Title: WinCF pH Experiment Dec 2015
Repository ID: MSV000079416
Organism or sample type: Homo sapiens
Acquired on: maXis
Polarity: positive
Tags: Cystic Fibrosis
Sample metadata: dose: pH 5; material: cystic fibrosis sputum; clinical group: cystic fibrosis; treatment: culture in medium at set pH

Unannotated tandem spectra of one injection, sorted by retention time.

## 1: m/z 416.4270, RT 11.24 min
105.0655 [14]  112.1244 [11]  124.0845 [10]  125.1119 [15]  143.0018 [13]  149.0235 [9]  172.1180 [10]  184.0704 [7]  212.0406 [11]  230.1326 [10]
234.2401 [13]  237.0231 [10]  240.9784 [15]  255.1193 [12]  307.2629 [12]  311.3008 [16]  314.3774 [9]  320.2166 [9]  357.0749 [14]  357.3078 [8]
361.2076 [11]  369.2007 [8]  370.2825 [6]  371.2854 [10]  373.2646 [8]  383.2900 [14]  396.2451 [14]  414.3696 [9]  416.4266 [100]

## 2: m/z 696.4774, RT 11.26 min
135.0448 [12]  137.1296 [8]  144.1138 [8]  145.0676 [10]  147.1171 [9]  157.0992 [8]  161.0682 [10]  163.0852 [8]  164.0742 [9]  164.0946 [9]
176.1231 [12]  181.0480 [11]  209.0950 [10]  223.0968 [9]  253.0681 [51]  253.1476 [8]  254.0733 [10]  286.3118 [17]  300.1154 [10]  312.3217 [9]
328.1485 [10]  329.3045 [8]  353.1855 [9]  362.2315 [8]  393.2976 [8]  433.0934 [9]  466.5282 [9]  467.5357 [8]  539.5880 [8]  560.5016 [100]
561.4390 [8]  561.5122 [25]  562.5140 [13]  658.5726 [8]  693.6259 [8]  693.8824 [8]

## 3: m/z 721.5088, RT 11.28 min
158.9609 [9]  184.0702 [100]  199.1297 [8]  199.1690 [9]  247.1424 [10]  265.2502 [10]  268.3000 [10]  270.1037 [9]  279.1232 [10]  331.9468 [10]
356.3044 [10]  364.7366 [8]  364.9721 [11]  409.0887 [9]  466.5378 [23]  496.2826 [9]  510.5868 [10]  551.3304 [11]  552.3491 [10]  577.5158 [32]
578.5186 [14]  579.4859 [9]  579.5305 [9]  607.3869 [26]  608.3942 [12]  610.4144 [9]  649.6597 [9]  663.4518 [19]  663.5098 [9]  685.4354 [37]
685.5499 [9]  705.2974 [9]  717.6255 [10]  718.5672 [10]  718.6963 [11]  718.8159 [11]

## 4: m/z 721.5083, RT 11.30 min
54.9563 [14]  167.1363 [9]  177.1058 [11]  181.1579 [9]  182.0929 [8]  184.0725 [42]  184.1705 [9]  205.1980 [8]  281.2427 [9]  283.2867 [11]
329.2106 [10]  466.5403 [10]  480.3193 [8]  481.3480 [9]  551.3257 [38]  552.3268 [15]  552.3980 [11]  553.3303 [9]  560.4900 [11]  577.5150 [30]
578.5222 [37]  579.5397 [14]  607.3911 [90]  607.5101 [8]  608.3937 [41]  609.3955 [10]  663.4486 [68]  664.2112 [10]  664.4562 [20]  685.4367 [100]
686.4312 [16]  690.2682 [8]  703.7405 [9]  707.5691 [10]  719.5547 [11]  719.8195 [15]

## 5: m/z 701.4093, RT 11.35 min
127.1451 [5]  162.0532 [12]  163.0015 [14]  166.0916 [6]  167.0999 [6]  184.0695 [6]  253.0710 [6]  272.0799 [5]  275.2765 [6]  281.2354 [5]
307.2927 [6]  320.2435 [7]  339.2886 [7]  364.2640 [9]  371.1035 [4]  383.3232 [7]  450.1866 [6]  479.2601 [7]  495.3606 [5]  561.5076 [9]
564.5460 [7]  565.4344 [7]  579.5083 [4]  596.2137 [6]  601.5359 [5]  639.4883 [6]  657.1023 [5]  658.1014 [5]  668.0527 [7]  683.5301 [5]
685.4322 [6]  685.4514 [10]  686.5635 [6]  698.5856 [7]  698.6907 [6]  701.4084 [100]

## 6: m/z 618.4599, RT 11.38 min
58.0049 [12]  137.0524 [12]  147.0854 [11]  177.1504 [12]  219.1734 [13]  264.2477 [11]  265.1728 [8]  271.2412 [13]  282.2800 [23]  291.2206 [12]
309.2054 [11]  345.2829 [10]  391.2610 [8]  468.5409 [11]  485.3943 [9]  499.4930 [11]  501.5165 [11]  502.3093 [8]  521.4868 [11]  523.2179 [10]
529.3701 [9]  554.5817 [9]  555.1951 [8]  557.4411 [11]  557.4757 [13]  557.5162 [10]  558.5013 [13]  559.5082 [11]  560.4983 [100]  561.5037 [23]
561.8665 [8]  574.4469 [11]  575.4908 [9]  580.3175 [11]  615.2260 [10]  616.5717 [17]

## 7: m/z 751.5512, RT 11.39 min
90.0897 [10]  145.9928 [9]  148.9378 [13]  164.0087 [10]  170.9637 [10]  184.0706 [37]  198.9720 [9]  216.1495 [10]  308.2970 [10]  325.2074 [14]
339.2841 [20]  421.8714 [11]  497.2824 [10]  539.5585 [12]  551.3235 [28]  552.3037 [9]  560.5239 [9]  561.4796 [10]  571.4772 [9]  606.5638 [12]
607.3843 [36]  608.3874 [22]  608.5770 [10]  609.4006 [9]  613.5797 [10]  655.5130 [12]  663.4528 [25]  664.4489 [32]  685.4339 [100]  685.6207 [11]
686.4377 [32]  686.8236 [9]  687.2457 [9]  695.4625 [12]  700.0414 [10]  749.4836 [11]

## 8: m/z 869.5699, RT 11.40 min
124.0834 [9]  148.0848 [5]  149.0672 [4]  149.0834 [4]  150.0638 [8]  151.0695 [6]  165.1107 [16]  166.1130 [9]  186.0950 [5]  192.1006 [7]
202.1787 [5]  203.1206 [4]  204.0600 [4]  204.1179 [14]  205.0631 [9]  205.1126 [6]  205.1411 [9]  205.9243 [6]  206.0992 [5]  206.1205 [8]
206.9839 [4]  207.1212 [100]  207.1928 [7]  207.9919 [4]  208.1066 [30]  209.1039 [57]  210.0901 [5]  210.1130 [13]  211.1633 [5]  258.1561 [5]
501.3069 [4]  512.3251 [4]  607.3840 [4]  663.4565 [4]  685.4385 [4]  867.6261 [5]

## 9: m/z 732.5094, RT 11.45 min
116.8971 [8]  151.1465 [11]  161.1132 [7]  184.0712 [100]  185.0825 [8]  221.1350 [8]  269.2445 [13]  337.2589 [9]  338.2928 [13]  339.2959 [7]
350.3771 [7]  382.3321 [6]  396.3897 [12]  407.4089 [7]  455.0632 [6]  458.9518 [7]  493.7163 [7]  497.3628 [7]  560.4962 [7]  591.5343 [9]
608.3864 [7]  663.4576 [9]  664.4714 [7]  671.5429 [11]  686.4290 [9]  686.9546 [8]  687.3283 [8]  687.4438 [59]  688.4438 [58]  688.7012 [9]
689.0925 [12]  689.4575 [22]  691.5055 [8]  693.5929 [8]  729.5809 [7]  729.6479 [13]

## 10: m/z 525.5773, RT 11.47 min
109.0947 [14]  111.1180 [17]  146.0939 [14]  155.0105 [13]  184.0697 [16]  189.0466 [13]  216.9134 [13]  238.2450 [13]  254.2830 [61]  256.2532 [21]
266.2823 [14]  268.2943 [44]  268.3344 [14]  269.2872 [13]  270.2784 [13]  271.3206 [12]  272.3082 [14]  282.3126 [27]  283.2397 [14]  283.3205 [18]
286.3126 [20]  293.1306 [14]  297.2840 [14]  301.1457 [12]  312.3248 [13]  317.3087 [14]  436.4820 [13]  437.4954 [12]  490.5459 [18]  506.5306 [22]
506.5653 [19]  507.5477 [12]  522.5617 [100]  523.5630 [71]  523.6597 [14]  525.5784 [73]

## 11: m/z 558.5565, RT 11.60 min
123.1004 [8]  137.0593 [7]  138.1039 [7]  166.0914 [7]  195.1017 [9]  196.0915 [8]  218.9290 [8]  226.9488 [10]  233.2358 [9]  254.2771 [7]
255.1147 [8]  271.2835 [7]  274.2186 [8]  291.1849 [7]  297.2759 [23]  300.3142 [8]  301.1898 [10]  307.1601 [7]  313.2980 [7]  321.2901 [11]
333.3307 [9]  339.2144 [7]  348.3257 [7]  383.0194 [9]  485.5296 [8]  507.4948 [9]  510.4279 [7]  511.4115 [7]  515.3397 [8]  539.3875 [7]
541.5444 [11]  554.2722 [9]  556.5813 [26]  556.9995 [7]  558.5591 [100]

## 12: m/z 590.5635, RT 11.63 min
125.0914 [14]  144.0992 [16]  158.0121 [13]  177.1161 [10]  196.1335 [13]  205.1607 [10]  245.1085 [14]  260.1726 [10]  264.1251 [14]  265.1826 [12]
266.1093 [10]  268.2995 [12]  280.2830 [10]  293.1781 [10]  296.2838 [14]  306.2474 [10]  306.2808 [18]  307.2991 [21]  308.2903 [24]  309.2960 [12]
322.2641 [11]  326.3214 [12]  327.3336 [12]  333.2768 [10]  364.2995 [11]  427.2419 [10]  442.3966 [9]  506.5511 [17]  513.4648 [9]  531.4670 [10]
570.5469 [10]  587.4271 [10]  587.4927 [11]  588.4677 [10]  588.5216 [13]  590.5669 [100]

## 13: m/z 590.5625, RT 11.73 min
95.0835 [10]  113.1324 [12]  124.0907 [13]  189.0056 [12]  193.0831 [14]  207.0157 [13]  219.1324 [10]  250.2551 [13]  256.2664 [10]  264.2662 [14]
270.3255 [13]  272.2606 [11]  282.2935 [14]  284.3246 [10]  309.2826 [13]  312.3223 [10]  317.2448 [12]  320.3470 [13]  324.3695 [11]  335.3414 [11]
339.2187 [14]  339.9660 [10]  351.2188 [12]  385.2448 [14]  531.4766 [10]  541.4634 [12]  541.5143 [11]  575.6201 [13]  587.5108 [15]  587.5569 [12]
587.6055 [10]  588.3864 [10]  588.4272 [11]  588.4797 [13]  588.5588 [13]  590.5645 [100]

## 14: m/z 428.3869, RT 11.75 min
90.9560 [8]  98.0959 [9]  111.0886 [8]  135.1115 [8]  177.0447 [9]  183.0623 [9]  184.8877 [7]  190.1030 [11]  195.1686 [14]  204.0801 [13]
221.1173 [7]  227.2547 [19]  228.1726 [8]  230.2477 [21]  254.2807 [17]  259.1251 [11]  267.2292 [14]  270.2372 [11]  273.2520 [7]  278.1371 [8]
287.1573 [8]  288.2464 [7]  296.3146 [9]  298.3164 [7]  301.1661 [7]  303.2950 [9]  384.2581 [8]  385.2798 [13]  408.4529 [10]  410.4602 [8]
413.3449 [7]  413.7937 [8]  425.4432 [7]  426.2768 [11]  426.4585 [13]  428.3869 [100]

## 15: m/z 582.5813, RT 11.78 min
95.0834 [16]  130.1551 [15]  133.0856 [14]  163.1456 [15]  226.2620 [18]  226.9473 [18]  247.2479 [14]  252.2617 [27]  253.2720 [15]  254.2818 [17]
255.2796 [16]  258.2775 [15]  264.2661 [33]  282.3121 [53]  283.2826 [16]  283.3140 [15]  286.3068 [14]  297.3246 [14]  298.3087 [33]  299.3141 [20]
300.2867 [16]  300.3142 [15]  311.2910 [44]  312.2970 [19]  359.3530 [16]  520.5793 [43]  521.5936 [22]  521.6635 [16]  536.5660 [25]  537.5739 [19]
542.5780 [16]  548.7355 [15]  579.5128 [18]  580.3532 [19]  580.5908 [23]  582.5825 [100]

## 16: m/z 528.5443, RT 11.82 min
132.1034 [13]  147.1188 [13]  195.0015 [12]  216.9126 [10]  221.1846 [13]  228.2500 [11]  233.0685 [11]  241.2576 [11]  250.1222 [13]  254.2769 [14]
255.2867 [12]  256.2905 [11]  258.2793 [13]  260.1558 [10]  269.2405 [12]  269.3091 [9]  270.3050 [12]  273.2906 [12]  283.3186 [13]  284.3237 [18]
287.2968 [12]  292.2317 [10]  353.3780 [14]  410.4227 [15]  411.3253 [10]  416.7375 [13]  479.5333 [10]  484.3819 [11]  494.5678 [17]  507.5478 [10]
508.5874 [10]  523.1802 [11]  525.2421 [10]  525.5722 [41]  526.5304 [44]  528.5447 [100]

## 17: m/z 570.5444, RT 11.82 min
117.0686 [9]  122.0724 [10]  124.0913 [12]  126.0890 [9]  126.1337 [11]  184.1068 [9]  197.2230 [8]  219.0611 [10]  244.0166 [8]  272.2958 [9]
280.7483 [8]  282.3088 [9]  283.2617 [11]  284.2648 [11]  287.3081 [8]  293.2079 [10]  293.3066 [11]  298.3121 [8]  300.2856 [9]  302.2592 [9]
311.2905 [100]  312.2932 [23]  312.3646 [11]  328.3224 [10]  339.3421 [8]  390.3719 [9]  455.2922 [10]  491.7866 [9]  493.3263 [9]  521.5764 [8]
522.6347 [8]  525.1236 [9]  529.4685 [9]  567.5734 [9]  568.4530 [9]  570.5453 [17]

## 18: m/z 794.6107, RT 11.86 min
124.0886 [7]  151.1468 [6]  184.0689 [9]  185.0773 [7]  209.1092 [6]  218.1303 [7]  242.1302 [6]  252.9704 [6]  258.1454 [7]  259.9646 [6]
260.1643 [100]  261.1702 [17]  283.2566 [8]  286.2993 [6]  294.3370 [9]  315.3149 [7]  355.3105 [6]  363.3066 [10]  481.5531 [7]  494.5630 [7]
495.5741 [6]  507.4650 [5]  519.5014 [7]  536.5814 [24]  537.5872 [9]  538.5740 [6]  547.4711 [7]  609.4962 [6]  614.5568 [7]  655.5888 [6]
655.6522 [6]  656.5688 [7]  728.5892 [6]  780.6235 [6]  792.7786 [6]  794.6093 [16]

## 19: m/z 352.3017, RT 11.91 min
128.1153 [12]  128.1445 [13]  130.0894 [7]  137.0966 [8]  140.0498 [8]  142.0779 [7]  161.0627 [8]  163.1279 [13]  166.0967 [15]  181.0772 [17]
185.0741 [11]  208.2014 [7]  219.0204 [10]  226.1172 [7]  227.2126 [8]  231.0764 [8]  235.1313 [12]  256.1511 [12]  259.1313 [11]  267.1316 [11]
269.7502 [10]  270.2827 [12]  271.0971 [10]  271.1396 [10]  279.0959 [7]  284.2874 [10]  290.1529 [10]  294.1385 [15]  294.3091 [12]  305.2784 [10]
310.1534 [17]  312.1944 [8]  333.1386 [11]  335.1664 [8]  352.3004 [100]

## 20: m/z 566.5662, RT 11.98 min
93.0726 [12]  123.1234 [15]  160.0402 [12]  240.2343 [12]  241.0422 [18]  242.2471 [14]  254.1634 [14]  264.2705 [14]  267.2665 [18]  268.1302 [12]
282.2745 [31]  282.3221 [15]  283.2617 [15]  283.3278 [14]  284.2937 [20]  286.3057 [19]  296.2941 [15]  300.2839 [35]  304.3033 [12]  311.2930 [68]
326.3129 [24]  371.2686 [12]  397.1700 [16]  494.5561 [15]  501.4189 [14]  501.5124 [13]  506.5700 [17]  521.5848 [23]  522.5858 [15]  533.5729 [12]
563.5333 [23]  563.5764 [13]  563.6097 [12]  564.5264 [24]  564.6219 [20]  566.5652 [100]

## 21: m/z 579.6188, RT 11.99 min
158.9606 [11]  179.1884 [13]  254.2784 [29]  255.2790 [12]  256.2619 [16]  264.2743 [14]  265.1470 [16]  270.3058 [13]  272.2966 [14]  280.2863 [12]
282.3135 [33]  285.2941 [13]  286.3023 [17]  286.3292 [16]  296.3296 [13]  298.3084 [63]  302.1398 [12]  311.2936 [52]  354.3477 [13]  423.1918 [12]
426.2153 [15]  477.4387 [11]  493.5486 [12]  494.5605 [13]  520.5821 [100]  521.5785 [31]  521.6628 [14]  522.5212 [13]  536.5739 [51]  537.4767 [12]
537.5814 [27]  538.5875 [22]  547.5912 [11]  550.4886 [12]  576.6028 [13]  577.5742 [14]

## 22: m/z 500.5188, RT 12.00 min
119.0910 [9]  123.0410 [7]  124.0862 [7]  153.0785 [7]  161.1259 [5]  187.0946 [9]  198.2187 [5]  205.0981 [6]  224.9828 [6]  235.1985 [7]
241.2706 [6]  244.2895 [6]  254.2870 [6]  255.2903 [6]  256.3008 [6]  258.2618 [7]  260.1630 [6]  271.3167 [12]  273.3375 [8]  286.3191 [7]
300.2905 [6]  341.1472 [7]  353.3305 [9]  385.2993 [5]  435.2880 [6]  445.2319 [7]  451.3011 [5]  457.3690 [6]  484.4796 [6]  494.5693 [7]
496.5846 [5]  496.6848 [5]  497.5760 [100]  498.0956 [6]  498.5742 [26]  500.5159 [60]

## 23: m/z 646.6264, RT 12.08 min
109.0771 [8]  110.0710 [12]  111.1160 [17]  113.1156 [9]  135.1187 [10]  140.0642 [8]  153.1575 [8]  169.0668 [8]  174.1473 [8]  176.0623 [11]
191.0281 [8]  221.0112 [8]  231.0980 [8]  236.2366 [11]  252.2661 [9]  264.2651 [100]  280.2601 [11]  280.2900 [12]  282.2747 [34]  321.2340 [9]
331.2263 [9]  376.2576 [8]  383.0399 [8]  389.1962 [9]  536.5787 [13]  538.5860 [8]  585.4755 [20]  588.4980 [8]  614.6257 [10]  617.7592 [9]
633.9017 [10]  643.6116 [9]  644.4459 [8]  644.5574 [12]  644.6089 [17]  646.6316 [27]

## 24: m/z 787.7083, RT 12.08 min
113.0670 [15]  124.0863 [31]  166.1047 [14]  184.0714 [100]  185.0724 [27]  185.9898 [11]  186.0741 [16]  197.1513 [17]  200.1717 [12]  252.9609 [15]
279.0914 [11]  291.2280 [15]  292.2976 [14]  301.2045 [11]  305.2825 [11]  317.2240 [13]  419.0924 [16]  433.3083 [15]  493.2225 [13]  494.5650 [36]
495.5598 [15]  527.3194 [12]  581.5261 [13]  605.5450 [11]  616.3469 [13]  641.5101 [15]  645.6122 [13]  661.6008 [11]  726.6908 [13]  727.6772 [19]
763.2037 [15]  784.5841 [12]  784.6721 [18]  785.1232 [17]  785.6236 [12]  787.7113 [39]

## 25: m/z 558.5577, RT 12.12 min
120.0845 [12]  124.0899 [24]  160.9872 [13]  162.0458 [10]  168.1090 [12]  182.1222 [10]  213.1413 [10]  243.9336 [11]  258.2811 [10]  267.1157 [10]
282.2702 [12]  283.0457 [11]  284.9552 [11]  286.3124 [15]  311.3033 [9]  324.0367 [10]  324.3267 [14]  330.2788 [12]  333.2879 [9]  369.3560 [9]
394.4373 [9]  447.4245 [9]  462.2159 [12]  467.5394 [10]  475.4950 [9]  489.4326 [9]  513.4743 [10]  541.5258 [12]  543.5148 [11]  555.5647 [38]
556.3486 [9]  556.4471 [14]  556.5034 [9]  556.5807 [36]  557.0287 [10]  558.5573 [100]

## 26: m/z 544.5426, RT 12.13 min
120.9662 [8]  123.0808 [8]  125.0803 [9]  153.0860 [8]  179.1007 [11]  191.0609 [11]  198.9584 [10]  213.1065 [10]  242.0465 [8]  268.2899 [9]
276.1549 [7]  286.3058 [9]  300.2976 [9]  305.0183 [8]  333.3278 [8]  360.3379 [7]  362.3218 [8]  369.1039 [8]  425.1737 [8]  425.4074 [18]
426.4782 [10]  443.1289 [7]  453.0303 [8]  484.3311 [8]  497.2390 [8]  505.3620 [7]  527.6203 [9]  528.5295 [16]  529.5444 [9]  539.7026 [8]
540.6128 [9]  540.7191 [8]  541.3757 [9]  541.4451 [8]  541.5554 [100]  542.5626 [91]

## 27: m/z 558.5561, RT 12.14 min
118.0908 [9]  132.0968 [12]  151.1024 [13]  176.0382 [12]  177.1927 [11]  221.0107 [14]  223.0902 [10]  242.2719 [14]  257.2052 [11]  265.1824 [10]
270.2761 [14]  271.9979 [11]  274.1496 [10]  282.3166 [13]  283.3128 [13]  309.1284 [16]  309.1704 [10]  325.3653 [14]  329.1449 [14]  447.9874 [15]
497.3048 [11]  514.4062 [10]  523.5906 [10]  538.4703 [10]  541.5298 [10]  544.5480 [13]  555.3354 [12]  555.3917 [11]  555.5707 [49]  556.5733 [79]
558.5563 [100]

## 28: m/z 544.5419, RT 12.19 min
107.0489 [9]  125.0848 [9]  132.0971 [8]  135.0008 [11]  145.0602 [8]  149.0571 [15]  156.1387 [6]  182.0901 [10]  189.1670 [9]  198.0902 [6]
283.0959 [6]  283.2799 [7]  284.2578 [7]  287.3025 [7]  290.2618 [9]  295.3028 [7]  308.2873 [6]  310.3080 [8]  333.3207 [8]  343.2142 [8]
373.3786 [8]  385.2295 [7]  482.5392 [8]  489.4767 [7]  511.4043 [7]  521.5421 [8]  523.4961 [6]  523.6280 [8]  525.4993 [10]  526.4932 [7]
526.5388 [11]  527.5399 [7]  541.5526 [60]  542.5641 [100]  542.6765 [6]  544.5391 [17]

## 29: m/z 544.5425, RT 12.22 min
101.0595 [11]  125.0915 [10]  127.1476 [14]  148.9867 [13]  149.0595 [12]  168.0447 [11]  179.1061 [14]  196.2061 [11]  205.0840 [9]  209.0746 [10]
226.9583 [11]  253.1379 [10]  261.1614 [9]  267.2815 [12]  268.2932 [10]  271.3104 [11]  285.3212 [13]  288.3075 [11]  315.0006 [10]  319.2204 [13]
333.1574 [11]  395.3618 [11]  420.3548 [11]  477.4001 [11]  499.5070 [11]  508.3653 [12]  522.5914 [10]  524.4973 [10]  527.5264 [37]  528.5389 [10]
541.5557 [64]  541.6038 [33]  542.4706 [12]  542.5619 [100]  542.6533 [11]  544.5471 [50]

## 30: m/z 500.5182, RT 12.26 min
112.0945 [4]  114.0774 [7]  120.0584 [4]  162.0509 [3]  164.0282 [6]  177.0105 [5]  177.0898 [4]  179.1140 [4]  181.0855 [4]  230.2495 [3]
239.2556 [5]  259.2725 [4]  269.1339 [5]  286.3052 [5]  315.1735 [4]  327.2331 [4]  367.4063 [4]  395.3815 [4]  399.2727 [4]  438.4919 [5]
442.2130 [5]  453.4937 [5]  455.1400 [4]  455.3139 [4]  459.3271 [4]  466.5084 [4]  479.5133 [4]  493.1339 [5]  493.9421 [5]  496.5788 [6]
497.3633 [4]  497.5769 [100]  497.6914 [6]  498.4962 [4]  498.5794 [33]  500.5196 [88]

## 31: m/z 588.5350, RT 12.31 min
121.1000 [10]  125.0852 [10]  125.1296 [9]  126.0832 [10]  137.1089 [10]  138.1046 [11]  139.1485 [10]  140.0786 [10]  158.9662 [10]  164.0007 [8]
179.0640 [9]  197.0875 [10]  200.0119 [10]  211.1528 [10]  273.2169 [8]  296.2404 [20]  296.9868 [11]  302.0165 [8]  308.2914 [46]  309.9098 [10]
321.3167 [8]  325.3202 [18]  325.3746 [8]  327.3311 [9]  363.3643 [9]  369.1814 [8]  435.0698 [9]  494.5675 [15]  496.5714 [10]  541.4561 [9]
541.4884 [10]  547.9794 [9]  585.5297 [18]  586.5282 [20]  586.5892 [17]  588.5337 [100]

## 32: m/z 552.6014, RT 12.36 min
98.0783 [12]  121.0996 [12]  125.0804 [15]  189.0440 [12]  218.9237 [14]  226.2468 [13]  254.2796 [32]  264.2668 [19]  268.2983 [16]  270.3094 [27]
280.0637 [14]  281.0493 [14]  282.2739 [13]  282.3128 [68]  283.2805 [13]  283.3128 [20]  296.3033 [12]  296.3351 [21]  357.2052 [14]  392.2493 [15]
436.4920 [17]  464.5114 [14]  492.5488 [48]  494.3488 [15]  494.5629 [69]  495.5686 [18]  496.5735 [20]  504.5670 [13]  534.5623 [22]  535.5579 [21]
536.5374 [14]  546.8802 [13]  550.3793 [13]  550.5925 [51]  550.6273 [100]  552.6054 [27]

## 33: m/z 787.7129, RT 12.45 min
77.8728 [7]  117.0907 [6]  120.9662 [10]  122.0904 [6]  124.0863 [23]  125.0025 [9]  165.1171 [7]  184.0717 [100]  223.1172 [7]  265.1601 [8]
271.1204 [9]  278.2102 [6]  282.2302 [9]  321.2337 [7]  323.1713 [6]  343.1772 [9]  345.3054 [7]  467.4018 [7]  482.5172 [13]  494.5643 [26]
494.6978 [7]  495.5508 [6]  496.5699 [6]  510.5565 [7]  538.5901 [8]  578.5189 [8]  580.9936 [6]  599.5004 [7]  658.5971 [6]  673.6143 [7]
718.7007 [6]  731.4944 [6]  784.7160 [7]  785.6688 [13]  785.7073 [11]  787.7089 [12]

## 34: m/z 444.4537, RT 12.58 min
103.0737 [7]  125.0802 [8]  132.9848 [7]  139.0377 [7]  158.1670 [8]  165.0914 [10]  166.0993 [8]  175.1084 [6]  178.0963 [6]  184.0737 [7]
191.1322 [6]  200.1460 [7]  223.0903 [9]  230.1919 [10]  274.2189 [8]  275.0952 [7]  279.1491 [12]  281.1288 [11]  295.1384 [9]  307.2231 [10]
314.3443 [5]  324.1796 [5]  379.3249 [8]  383.2299 [6]  385.2328 [6]  385.2679 [6]  387.2643 [6]  401.2927 [6]  417.1729 [6]  441.8530 [5]
442.3002 [6]  442.3922 [6]  442.4257 [8]  444.4552 [100]

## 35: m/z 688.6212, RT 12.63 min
108.0901 [6]  109.0989 [5]  123.1162 [9]  124.0908 [6]  137.1085 [5]  150.1001 [5]  166.0993 [7]  168.1503 [5]  177.1057 [6]  200.1604 [5]
214.1177 [6]  232.9026 [6]  255.1280 [5]  273.1800 [5]  322.2876 [9]  397.3011 [5]  397.3328 [8]  402.3414 [8]  417.3806 [5]  492.5515 [6]
494.5691 [11]  497.2437 [6]  551.4946 [5]  587.8565 [5]  605.5466 [5]  619.3906 [6]  619.5390 [6]  628.5448 [5]  685.3516 [5]  685.4141 [5]
685.4609 [7]  685.6010 [8]  685.7055 [5]  686.1845 [5]  686.6297 [17]  688.6257 [100]

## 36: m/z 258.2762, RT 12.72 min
94.0684 [8]  109.0798 [7]  112.1131 [8]  119.0820 [5]  143.0650 [6]  147.0662 [11]  156.0683 [8]  162.0504 [6]  162.0984 [7]  174.0997 [5]
175.0605 [100]  175.9799 [4]  176.0660 [15]  177.0733 [4]  182.1056 [8]  183.0941 [4]  184.0692 [6]  187.1104 [10]  188.0696 [16]  189.0788 [7]
189.1281 [9]  199.1176 [8]  201.0861 [7]  202.0766 [7]  212.0740 [5]  229.1280 [7]  240.0889 [9]  240.1381 [6]  242.1447 [8]

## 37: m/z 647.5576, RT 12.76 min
98.0723 [9]  109.1029 [10]  125.0713 [9]  126.0849 [9]  157.1237 [10]  208.1068 [10]  216.9102 [8]  252.2659 [16]  264.2676 [100]  265.2767 [9]
280.2596 [7]  282.2760 [29]  284.2917 [8]  285.2973 [9]  286.2618 [8]  286.3089 [7]  292.3059 [10]  307.1848 [9]  314.9931 [8]  323.0388 [7]
325.1538 [9]  362.3214 [8]  365.1877 [7]  389.2621 [9]  392.2250 [7]  399.3279 [8]  419.4294 [9]  510.5735 [9]  582.6154 [8]  585.5471 [9]
588.5348 [15]  632.5748 [8]  645.5172 [10]  645.5842 [15]  645.6174 [8]  647.5537 [19]

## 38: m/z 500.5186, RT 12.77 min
103.1203 [4]  107.0510 [5]  107.9662 [4]  175.0273 [4]  179.1062 [4]  196.1048 [4]  212.1127 [4]  213.1590 [5]  218.9150 [4]  223.0997 [5]
230.2497 [5]  232.0934 [3]  243.2141 [4]  244.2631 [4]  255.2904 [3]  256.2917 [4]  257.3047 [3]  258.1632 [6]  269.1211 [4]  270.3225 [4]
272.2849 [4]  274.3018 [5]  282.3139 [5]  286.3076 [4]  295.1834 [4]  373.1753 [3]  411.2546 [3]  435.2596 [3]  457.2209 [5]  457.3459 [4]
480.5547 [6]  482.4304 [4]  497.5732 [38]  498.5149 [4]  498.5817 [16]  500.5179 [100]

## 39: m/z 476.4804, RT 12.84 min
105.0673 [11]  112.8979 [12]  113.0944 [10]  123.0919 [12]  124.0864 [11]  135.0031 [9]  137.0061 [11]  139.0356 [10]  147.1146 [8]  207.1704 [9]
212.2311 [8]  213.0051 [9]  216.9194 [8]  226.2462 [8]  250.2647 [8]  269.1536 [10]  275.0858 [10]  276.2509 [9]  288.0815 [9]  308.3362 [8]
327.1470 [8]  345.0729 [8]  345.2724 [9]  347.1811 [11]  360.1419 [10]  388.3221 [8]  403.2631 [12]  429.2500 [8]  429.7773 [11]  431.4274 [8]
448.4977 [8]  458.3862 [13]  473.3909 [8]  474.3559 [8]  474.4655 [11]  476.4825 [100]

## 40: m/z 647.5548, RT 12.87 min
108.1021 [11]  123.0407 [11]  123.1179 [13]  124.0879 [12]  144.0821 [12]  211.2034 [27]  221.1107 [14]  250.2480 [12]  252.2646 [34]  264.1922 [14]
264.2656 [100]  265.2685 [25]  266.2512 [12]  282.2739 [52]  282.3194 [13]  283.2688 [11]  286.2948 [16]  290.2810 [13]  292.2966 [10]  349.3225 [13]
392.9922 [16]  408.3714 [13]  433.4472 [11]  456.1696 [13]  485.2136 [12]  587.4784 [11]  587.5281 [15]  588.5497 [11]  601.4908 [14]  627.6730 [14]
630.6299 [14]  632.6254 [21]  644.5356 [12]  644.5911 [11]  645.5459 [26]  647.5524 [60]
